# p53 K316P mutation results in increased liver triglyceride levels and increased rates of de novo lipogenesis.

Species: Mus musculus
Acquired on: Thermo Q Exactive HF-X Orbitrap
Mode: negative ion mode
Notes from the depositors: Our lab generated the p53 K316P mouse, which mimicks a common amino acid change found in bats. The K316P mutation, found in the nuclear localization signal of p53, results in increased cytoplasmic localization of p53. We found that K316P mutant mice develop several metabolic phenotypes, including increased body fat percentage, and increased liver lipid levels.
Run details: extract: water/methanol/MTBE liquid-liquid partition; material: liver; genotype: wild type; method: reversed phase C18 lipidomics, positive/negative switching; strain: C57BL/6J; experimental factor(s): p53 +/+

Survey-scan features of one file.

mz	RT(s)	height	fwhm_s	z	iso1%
1725.2528	893	1.2e5	13	-	-
540.9921	893	1.2e5	13	-	-
284.9971	893	1.0e5	45	-	-
427.0012	893	1.0e5	11	-	-
958.8830	894	7.5e5	8	1	59
922.8376	894	3.6e5	5	1	68
255.2333	894	1.3e5	25	-	-
445.0105	894	1.2e5	11	-	-
828.5758	894	1.0e5	9	-	-
344.9976	894	9.3e4	22	-	-
545.0052	894	8.1e4	12	-	-
283.2647	896	1.2e5	8	-	-
444.9923	896	9.0e4	33	-	-
327.1803	896	8.7e4	18	-	-
441.2533	897	2.9e5	185	-	-
368.9978	897	1.3e5	26	-	-
415.0195	897	8.8e4	17	-	-
325.1846	898	1.3e6	188	-	-
311.1691	898	1.1e6	190	-	-
266.1517	898	4.6e5	193	-	-
397.2269	898	4.6e5	105	-	-
862.6207	898	4.1e5	13	-	-
294.1829	898	2.9e5	72	-	-
267.1440	898	1.9e5	186	-	-
283.0009	898	1.4e5	33	-	-
647.6729	898	1.3e5	15	-	-
527.0148	898	1.3e5	11	-	-
467.0139	898	1.2e5	71	-	-
469.0111	898	1.2e5	9	-	-
861.6192	898	1.2e5	21	-	-
328.9845	898	1.0e5	57	-	-
218.9881	898	8.6e4	59	-	-
333.1360	899	2.2e5	23	-	-
454.0364	899	1.3e5	57	-	-
475.0008	899	1.3e5	71	-	-
1265.9821	899	1.3e5	56	-	-
320.9973	899	1.2e5	84	-	-
501.0175	899	1.1e5	9	-	-
244.9845	899	1.1e5	67	-	-
260.9963	899	9.8e4	9	-	-
533.0050	899	9.7e4	11	-	-
351.0075	899	9.4e4	9	-	-
323.1068	899	8.8e4	24	-	-
358.9946	901	1.8e5	29	-	-
455.0140	901	1.7e5	53	-	-
464.9983	901	1.5e5	57	-	-
437.0045	901	1.2e5	13	-	-
429.0166	901	1.0e5	26	-	-
422.9895	901	8.7e4	13	-	-
353.2008	902	6.5e5	186	-	-
377.0862	902	1.5e5	76	-	-
439.0015	902	1.4e5	16	-	-
360.9910	902	1.2e5	89	-	-
428.9979	902	1.1e5	20	-	-
648.0486	902	1.1e5	10	-	-
282.9816	902	1.1e5	46	-	-
442.9951	902	1.1e5	72	-	-
497.0048	902	1.1e5	10	-	-
231.9317	902	9.9e4	7	-	-
1135.7563	903	1.7e5	33	-	-
487.0204	903	1.6e5	86	-	-
1099.0017	903	1.6e5	8	-	-
396.9907	903	1.4e5	9	-	-
495.0076	903	1.2e5	12	-	-
453.0171	903	1.1e5	21	-	-
220.9842	903	9.5e4	10	-	-
355.0202	903	9.4e4	10	-	-
259.0010	903	9.3e4	10	-	-
381.0163	903	7.9e4	16	-	-
361.1670	903	7.2e4	10	-	-
863.5457	904	4.1e5	18	-	-
415.0015	904	1.3e5	45	-	-
457.0105	904	1.3e5	68	-	-
449.0043	904	1.0e5	21	-	-
342.9808	904	8.6e4	15	-	-
1554.1542	906	2.0e5	8	-	-
421.2275	906	1.3e5	17	-	-
447.0078	906	1.2e5	14	-	-
213.0145	906	1.0e5	15	-	-
340.9843	906	9.3e4	14	-	-
502.9953	906	8.5e4	11	-	-
933.8697	907	1.4e5	5	-	-
1479.0152	907	1.2e5	16	-	-
509.0044	907	1.2e5	13	-	-
1198.8215	907	1.2e5	23	-	-
854.5935	908	3.8e5	80	-	-
619.6408	908	1.9e5	34	-	-
1075.0752	908	1.4e5	38	-	-
1716.2441	908	1.2e5	10	-	-
491.0330	908	1.2e5	9	-	-
1185.8348	908	1.2e5	31	-	-
648.6758	908	1.2e5	9	-	-
454.0365	908	9.3e4	7	-	-
489.0169	908	7.9e4	15	-	-
830.5937	910	4.1e5	124	-	-
1344.1947	910	4.1e5	5	-	-
1113.0174	910	3.7e5	8	1	84
1342.1846	910	2.6e5	5	1	114
889.6021	910	2.6e5	46	-	-
1474.9811	910	1.7e5	11	-	-
